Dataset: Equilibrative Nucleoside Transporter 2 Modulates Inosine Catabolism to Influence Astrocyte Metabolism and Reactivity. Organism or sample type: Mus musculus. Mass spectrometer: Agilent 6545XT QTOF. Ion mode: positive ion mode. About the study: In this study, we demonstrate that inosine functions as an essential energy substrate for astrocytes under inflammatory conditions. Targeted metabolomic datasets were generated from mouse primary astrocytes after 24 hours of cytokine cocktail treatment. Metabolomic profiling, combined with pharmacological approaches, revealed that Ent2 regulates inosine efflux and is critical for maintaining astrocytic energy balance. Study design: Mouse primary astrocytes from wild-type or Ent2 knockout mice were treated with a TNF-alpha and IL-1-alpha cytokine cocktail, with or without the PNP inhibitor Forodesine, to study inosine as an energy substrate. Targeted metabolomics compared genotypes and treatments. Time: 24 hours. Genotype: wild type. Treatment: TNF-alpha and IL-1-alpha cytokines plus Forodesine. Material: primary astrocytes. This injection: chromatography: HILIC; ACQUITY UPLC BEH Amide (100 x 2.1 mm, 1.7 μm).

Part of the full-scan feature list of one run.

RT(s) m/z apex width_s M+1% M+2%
150 125.015 8.6e2 4 - -
150 94.041 8.1e2 4 - -
150 122.096 7.6e2 45 - -
150 155.026 7.3e2 6 - -
150 155.008 6.0e2 4 - -
150 141.011 5.4e2 4 - -
150 108.056 5.0e2 5 - -
150 499.019 4.2e2 3 - -
150 196.143 4.2e2 8 - -
150 232.031 3.7e2 7 - -
150 82.998 3.5e2 7 - -
150 131.007 3.5e2 4 - -
150 90.110 2.8e2 5 - -
150 183.002 8.2e2 3 - -
150 106.066 6.8e2 6 - -
150 497.021 5.7e2 5 - -
150 107.049 5.7e2 5 - -
150 182.002 5.3e2 6 - -
150 132.076 4.7e2 2 - -
150 234.090 4.3e2 20 - -
150 228.005 3.7e2 9 - -
151 198.196 8.5e2 17 - -
151 113.016 4.5e2 2 - -
151 148.039 3.4e2 5 - -
151 134.118 4.5e2 8 - -
151 220.144 3.2e2 8 - -
152 275.979 5.4e2 10 - -
152 73.085 5.0e2 23 - -
152 148.097 4.1e2 4 - -
152 297.962 3.9e2 6 - -
152 154.086 3.3e2 4 - -
152 126.066 2.7e2 3 - -
152 133.031 1.4e3 9 - -
152 56.049 1.1e3 14 - -
152 104.053 1.1e3 9 - -
152 281.988 7.1e2 8 - -
152 147.169 6.6e2 18 - -
152 96.056 5.8e2 2 - -
153 156.077 4.8e2 6 - -
153 519.381 3.8e2 9 - -
153 198.112 3.2e2 5 - -
153 110.096 9.5e2 23 - -
153 157.043 4.8e2 2 - -
153 159.120 4.5e2 9 - -
153 100.021 4.3e2 2 - -
153 114.092 3.7e2 7 - -
153 259.166 3.7e2 2 - -
154 116.016 1.1e3 5 - -
154 159.168 1.1e3 23 - -
154 374.023 9.8e2 4 - -
154 205.994 5.3e2 3 - -
154 81.913 2.9e2 4 - -
154 394.121 1.5e3 2 - -
154 217.027 1.1e3 4 - -
154 159.065 9.3e2 11 - -
154 451.167 5.1e2 3 - -
154 237.195 4.5e2 25 - -
155 143.154 4.0e2 21 - -
155 155.081 6.6e2 3 - -
156 331.109 1.3e3 2 - -
156 201.088 1.3e3 3 - -
156 283.069 9.9e2 2 - -
156 228.097 7.0e2 3 - -
156 241.079 6.7e2 2 - -
156 96.068 5.4e2 6 - -
156 109.040 4.7e2 3 - -
156 219.097 4.4e2 2 - -
156 97.040 4.3e2 2 - -
156 94.042 4.1e2 6 - -
156 195.122 3.8e2 26 - -
156 130.050 1.4e3 4 - -
156 102.055 1.4e3 8 - -
156 100.040 5.3e2 3 - -
156 218.113 4.6e2 12 - -
156 160.097 4.2e2 5 - -
156 337.142 4.0e2 20 - -
156 169.133 2.9e2 12 - -
156 137.071 2.8e2 3 - -
157 97.065 1.3e3 44 - -
157 143.117 7.7e2 17 - -
157 116.071 3.9e2 17 - -
157 78.984 3.7e2 9 - -
157 126.066 3.3e2 7 - -
157 185.118 2.8e2 3 - -
157 150.058 9.4e2 11 - -
157 152.057 5.0e2 13 - -
157 137.097 4.6e2 9 - -
157 144.065 4.6e2 3 - -
157 166.086 3.9e2 13 - -
157 176.092 3.7e2 10 - -
157 212.129 3.5e2 4 - -
157 231.025 3.5e2 13 - -
158 142.122 5.1e2 42 - -
158 251.982 4.6e2 14 - -
158 181.125 4.4e2 8 - -
158 83.050 4.1e2 6 - -
158 204.086 3.8e2 4 - -
158 59.072 3.2e2 3 - -
158 243.131 2.9e2 4 - -
158 197.176 1.2e3 3 - -
158 156.139 6.8e2 10 - -
158 391.284 5.3e2 22 - -
158 141.091 4.3e2 15 - -
158 211.134 3.8e2 5 - -
158 196.169 3.4e2 4 - -
158 228.194 3.1e2 3 - -
159 342.195 1.3e3 3 - -
159 109.064 6.4e2 13 - -
159 85.065 4.7e2 13 - -
159 95.023 4.2e2 3 - -
159 141.010 4.0e2 8 - -
159 146.118 3.2e2 7 - -
159 155.070 5.7e2 12 - -
159 99.055 4.6e2 7 - -
159 88.112 3.3e2 3 - -
159 241.002 2.8e2 7 - -
159 304.898 2.8e2 4 - -
160 178.086 1.3e3 9 - -
160 194.102 4.7e2 8 - -
160 88.039 4.5e2 14 - -
160 98.060 4.3e2 6 - -
160 125.096 4.2e2 10 - -
160 102.127 3.6e2 7 - -
160 250.987 3.5e2 7 - -
160 121.101 6.5e2 44 - -
160 169.086 6.4e2 43 - -
160 74.060 4.8e2 13 - -
160 153.101 3.3e2 3 - -
160 149.096 3.0e2 4 - -
161 110.060 4.3e2 15 - -
161 123.055 1.1e3 9 - -
161 425.362 5.4e2 15 - -
161 447.345 2.9e2 7 - -
162 223.977 9.3e2 14 - -
162 201.101 1.3e3 15 22 -
162 88.087 6.6e2 2 - -
162 112.076 5.2e2 27 - -
162 242.132 5.1e2 6 - -
162 80.050 4.9e2 9 - -
162 421.328 4.1e2 14 - -
162 168.103 2.6e2 4 - -
163 130.086 7.3e2 13 - -
163 195.138 4.2e2 13 - -
163 166.060 4.1e2 7 - -
163 150.000 3.1e2 3 - -
164 501.064 8.0e2 4 - -
164 185.127 7.9e2 2 - -
164 163.976 6.8e2 9 - -
164 670.042 4.7e2 8 - -
164 108.080 4.2e2 21 - -
164 648.060 4.0e2 3 - -
164 525.043 3.6e2 3 - -
164 194.117 9.1e2 43 - -
164 127.024 7.4e2 8 - -
164 147.044 6.6e2 7 - -
164 359.123 5.4e2 10 - -
164 775.072 4.2e2 3 - -
164 81.913 3.7e2 12 - -
164 626.078 3.4e2 3 - -
164 393.286 3.3e2 12 - -
165 398.032 1.4e3 7 - -
165 128.018 9.4e2 8 - -
165 119.049 8.7e2 8 - -
165 96.081 6.7e2 44 - -
165 136.062 6.3e2 8 - -
165 545.028 6.0e2 8 - -
165 147.077 5.5e2 5 - -
165 303.184 5.3e2 2 - -
165 107.049 4.0e2 4 - -
165 376.050 3.8e2 4 - -
165 137.106 3.5e2 7 - -
165 419.243 3.3e2 2 - -
165 129.066 3.2e2 2 - -
165 95.049 7.7e2 7 - -
165 189.086 6.6e2 5 - -
165 795.056 5.5e2 6 - -
165 196.179 4.7e2 3 - -
165 121.064 4.1e2 7 - -
165 108.044 4.0e2 14 - -
165 817.037 3.8e2 6 - -
165 125.060 3.2e2 3 - -
165 417.096 3.1e2 3 - -
165 172.060 3.0e2 2 - -
165 156.077 2.8e2 3 - -
166 234.127 6.9e2 2 - -
166 435.986 3.7e2 8 - -
166 83.050 3.2e2 4 - -
166 171.149 3.1e2 4 - -
166 91.054 1.2e3 9 - -
166 276.100 5.5e2 7 - -
166 153.138 5.3e2 44 - -
166 105.954 4.6e2 7 - -
166 169.133 3.7e2 4 - -
166 330.195 3.4e2 4 - -
166 103.123 3.4e2 11 - -
166 413.265 2.4e2 2 - -
167 55.054 6.7e2 5 - -
167 93.070 5.6e2 9 - -
167 420.014 1.1e3 9 - -
167 222.113 7.4e2 13 - -
167 295.000 7.3e2 9 - -
167 130.098 4.6e2 2 - -
167 100.113 4.6e2 2 - -
167 143.154 3.2e2 5 - -
167 567.010 3.1e2 6 - -
168 266.233 8.9e2 5 - -
168 172.144 7.1e2 2 - -
168 332.956 7.0e2 6 - -
168 139.074 6.8e2 7 - -
168 174.160 6.2e2 4 - -
168 166.134 5.1e2 4 - -
168 342.237 4.8e2 9 - -
168 230.157 3.8e2 4 - -
168 155.117 1.4e3 2 - -
168 103.955 9.9e2 13 - -
168 127.086 3.7e2 2 - -
169 201.159 7.3e2 2 - -
169 335.105 6.0e2 4 - -
169 142.086 4.1e2 2 - -
169 479.952 3.8e2 5 - -
169 92.050 3.1e2 4 - -
169 441.995 6.0e2 8 - -
169 94.065 5.8e2 5 - -
169 140.119 5.1e2 2 - -
169 180.102 4.4e2 14 - -
170 316.981 1.3e3 20 - -
170 457.968 4.0e2 8 - -
174 157.097 1.0e3 2 - -
174 128.953 7.3e2 6 - -
175 226.091 8.2e2 5 - -
176 165.054 1.3e3 5 - -
176 91.054 5.4e2 7 - -
176 158.996 4.5e2 5 - -
176 101.008 4.3e2 5 - -
177 182.082 1.1e3 5 - -
177 104.082 8.5e2 5 - -
177 119.048 4.1e2 2 - -
177 145.050 5.8e2 3 - -
177 55.054 5.0e2 5 - -
177 93.011 3.9e2 3 - -
177 95.086 3.7e2 4 - -
178 463.978 5.9e2 6 - -
178 103.086 5.7e2 6 - -
178 167.107 4.3e2 5 - -
178 399.347 3.0e2 3 - -
178 115.076 2.5e2 2 - -
178 104.071 9.6e2 7 - -
178 121.040 5.9e2 6 - -
178 332.956 5.8e2 7 - -
178 201.101 5.4e2 6 - -
178 479.952 5.1e2 5 - -
178 144.102 5.1e2 5 - -
178 162.113 3.8e2 9 - -
178 262.121 3.6e2 3 - -
178 421.328 3.1e2 3 - -
179 122.081 1.0e3 8 - -
179 359.123 5.8e2 7 - -
179 361.190 5.2e2 6 - -
179 457.966 4.9e2 4 - -
179 105.954 3.9e2 2 - -
179 124.086 3.2e2 5 - -
179 152.070 3.2e2 5 - -
179 227.187 1.0e3 9 - -
179 294.999 6.4e2 8 - -
179 222.112 6.2e2 19 - -
179 441.995 5.8e2 6 - -
179 124.076 4.4e2 5 - -
179 108.080 3.8e2 4 - -
179 223.976 3.6e2 3 - -
179 81.913 3.1e2 10 - -
179 375.098 3.1e2 5 - -
179 149.024 2.7e2 2 - -
180 420.013 1.0e3 11 - -
180 106.087 4.3e2 9 - -
180 195.122 3.5e2 2 - -
180 692.023 3.4e2 4 - -
180 427.376 3.3e2 4 - -
180 567.009 3.3e2 2 - -
180 189.018 3.2e2 3 - -
180 277.062 1.4e3 4 - -
180 435.984 4.3e2 9 - -
180 430.160 4.1e2 4 - -
180 139.095 3.4e2 7 - -
180 160.107 3.3e2 6 - -
181 102.091 1.0e3 3 - -
181 545.027 7.4e2 8 - -
181 297.159 4.7e2 3 - -
181 81.070 4.6e2 5 - -
181 817.037 4.2e2 6 - -
181 670.041 7.9e2 6 - -
181 797.054 2.8e2 3 - -
182 795.055 1.0e3 5 - -
182 525.044 6.9e2 5 - -
182 413.998 6.3e2 8 - -
182 524.047 5.6e2 5 - -
182 163.975 1.3e3 2 - -
182 83.911 1.2e3 22 - -
182 648.060 8.7e2 4 - -
182 400.026 2.7e2 4 - -
183 376.050 1.2e3 3 - -
183 751.092 6.6e2 3 - -
183 1023.101 5.9e2 2 - -
183 539.019 5.8e2 5 - -
183 876.106 4.8e2 2 - -
183 920.068 3.1e2 2 - -
183 273.017 9.1e2 7 - -
183 288.983 4.9e2 9 - -
183 115.094 4.1e2 6 - -
184 150.000 3.7e2 3 - -
184 796.056 3.1e2 3 - -
184 271.158 9.7e2 9 - -
185 131.118 1.4e3 7 - -
185 129.102 5.9e2 20 - -
185 310.966 3.4e2 2 - -
185 123.055 1.2e3 6 - -
185 316.981 1.2e3 3 - -
185 463.977 5.7e2 2 - -
185 441.994 5.2e2 2 - -
185 248.149 5.0e2 9 - -
185 332.956 4.3e2 3 - -
185 328.223 3.0e2 6 - -
186 186.160 1.3e3 5 - -
186 95.061 6.6e2 12 - -
186 148.097 4.1e2 8 - -
186 121.102 3.3e2 11 - -
186 183.059 2.6e2 3 - -
186 93.057 6.7e2 11 - -
186 78.034 5.8e2 9 - -
186 79.042 4.7e2 10 - -
187 79.054 4.2e2 10 - -
187 101.060 3.2e2 9 - -
187 100.076 6.3e2 10 - -
187 202.101 4.4e2 3 - -
187 111.055 4.1e2 7 - -
187 80.050 3.8e2 5 - -
187 155.070 2.4e2 3 - -
188 82.998 1.3e3 10 - -
188 98.060 8.7e2 10 - -
188 239.222 3.6e2 10 - -
188 199.195 3.5e2 10 - -
188 90.091 1.3e3 7 - -
188 82.065 1.0e3 19 - -
188 143.018 4.8e2 9 - -
188 304.168 4.5e2 6 - -
188 101.008 4.3e2 8 - -
188 109.101 3.7e2 3 - -
188 90.935 3.1e2 5 - -
189 124.025 1.1e3 10 - -
189 157.169 7.7e2 11 - -
189 97.065 7.5e2 18 - -
189 128.126 5.5e2 19 - -
189 77.038 5.2e2 19 - -
189 184.180 3.4e2 6 - -
189 186.196 3.4e2 7 - -
189 153.091 3.4e2 3 - -
189 237.196 3.3e2 6 - -
189 113.071 3.1e2 4 - -
189 172.145 1.2e3 6 - -
189 139.051 5.3e2 10 - -
189 81.070 5.3e2 11 - -
189 158.996 5.2e2 10 - -
189 156.077 4.4e2 3 - -
189 82.914 2.9e2 8 - -
190 155.117 1.0e3 6 - -
190 110.071 8.7e2 9 - -
190 172.181 7.8e2 8 - -
190 198.086 5.8e2 5 - -
190 124.076 4.8e2 4 - -
190 399.346 3.6e2 7 - -
190 136.062 3.5e2 5 - -
190 182.081 2.8e2 4 - -
190 241.154 1.3e3 22 - -
190 130.159 1.1e3 20 - -
190 113.115 9.7e2 12 - -
190 96.081 6.5e2 20 - -
190 152.071 4.5e2 11 - -
190 153.138 4.5e2 18 - -
190 126.103 4.4e2 4 - -
190 292.125 3.7e2 4 - -
190 288.289 3.6e2 9 - -
190 186.112 3.0e2 3 - -
191 204.134 7.5e2 7 - -
191 142.142 6.5e2 20 - -
191 261.174 6.0e2 14 - -
191 205.060 4.9e2 13 - -
191 125.071 4.5e2 19 - -
191 229.155 4.2e2 19 - -
191 118.122 2.6e2 4 - -
191 180.978 2.4e2 5 - -
191 109.076 1.0e3 8 - -
191 103.086 7.6e2 8 - -
191 262.981 5.6e2 6 - -
191 201.101 5.4e2 9 - -
191 93.070 5.0e2 19 - -
191 189.086 4.5e2 6 - -
191 122.096 4.4e2 9 - -
191 99.044 4.1e2 7 - -
191 108.080 3.6e2 7 - -
191 113.060 3.5e2 9 - -
191 359.123 3.5e2 3 - -
